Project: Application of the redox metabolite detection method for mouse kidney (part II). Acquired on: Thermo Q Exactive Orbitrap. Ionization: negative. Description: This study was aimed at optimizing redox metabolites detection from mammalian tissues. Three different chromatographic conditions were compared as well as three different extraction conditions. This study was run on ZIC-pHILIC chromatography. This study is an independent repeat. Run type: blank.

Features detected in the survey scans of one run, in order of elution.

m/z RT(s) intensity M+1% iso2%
78.967 580 2.5e4 - -
308.882 580 2.5e4 - -
378.887 580 2.5e4 - -
464.990 580 2.5e4 - -
361.871 580 2.4e4 - -
266.151 580 2.4e4 - -
170.082 582 4.1e4 - -
291.895 582 3.8e4 - -
164.939 582 3.3e4 - -
187.061 582 3.2e4 - -
149.995 582 2.7e4 - -
294.888 582 2.6e4 - -
293.891 582 2.6e4 - -
334.880 582 2.5e4 - -
221.155 583 5.1e4 - -
414.846 583 4.0e4 - -
131.071 583 3.5e4 - -
150.002 583 3.4e4 - -
526.818 583 2.8e4 - -
72.993 583 2.7e4 - -
436.829 583 2.6e4 - -
234.872 585 3.9e4 - -
428.826 585 3.7e4 - -
300.904 585 3.6e4 - -
450.817 585 3.5e4 - -
254.906 585 3.0e4 - -
316.878 585 2.4e4 - -
185.118 586 4.8e4 - -
169.087 586 4.6e4 - -
91.040 586 4.1e4 - -
376.862 586 4.0e4 - -
187.098 586 3.6e4 - -
356.861 586 3.3e4 - -
359.892 586 3.1e4 - -
116.035 586 3.1e4 - -
528.797 586 2.7e4 - -
265.164 586 2.6e4 - -
238.870 588 5.6e4 - -
141.092 588 4.2e4 - -
275.935 588 3.9e4 - -
206.937 588 2.7e4 - -
238.949 588 2.5e4 - -
260.918 588 2.5e4 - -
224.166 588 2.4e4 - -
502.804 588 2.4e4 - -
357.884 588 2.4e4 - -
235.904 589 4.4e4 - -
368.871 589 4.1e4 - -
170.028 589 4.1e4 - -
175.025 589 3.7e4 - -
161.046 589 3.7e4 - -
182.010 589 3.6e4 - -
164.940 589 3.4e4 - -
223.134 589 3.2e4 - -
458.839 589 3.0e4 - -
436.829 589 2.8e4 - -
173.082 589 2.7e4 - -
239.872 589 2.7e4 - -
201.113 589 2.6e4 - -
348.884 589 2.5e4 - -
312.011 589 2.5e4 - -
322.872 589 2.4e4 - -
127.077 591 4.5e4 - -
282.911 592 4.2e4 - -
183.103 592 3.7e4 - -
159.066 592 3.6e4 - -
103.040 592 3.3e4 - -
439.828 592 3.3e4 - -
170.082 592 3.1e4 - -
520.812 592 2.7e4 - -
330.871 592 2.7e4 - -
247.931 592 2.6e4 - -
282.135 592 2.5e4 - -
304.861 593 2.8e4 - -
260.918 593 2.7e4 - -
150.002 594 3.7e4 - -
78.967 594 2.9e4 - -
256.903 594 2.9e4 - -
438.865 594 2.7e4 - -
466.989 594 2.5e4 - -
221.118 594 2.4e4 - -
120.972 595 3.0e4 - -
211.134 595 2.9e4 - -
354.871 595 2.5e4 - -
277.931 595 2.5e4 - -
291.895 596 2.5e4 - -
194.082 597 4.5e4 - -
362.866 597 4.3e4 - -
337.899 597 2.8e4 - -
410.825 598 5.4e4 - -
75.045 598 5.3e4 - -
146.025 598 4.3e4 - -
114.020 598 3.6e4 - -
155.072 598 3.5e4 - -
149.995 598 3.3e4 - -
173.046 598 3.1e4 - -
234.158 598 3.0e4 - -
265.164 598 3.0e4 - -
163.113 598 2.9e4 - -
360.877 598 2.6e4 - -
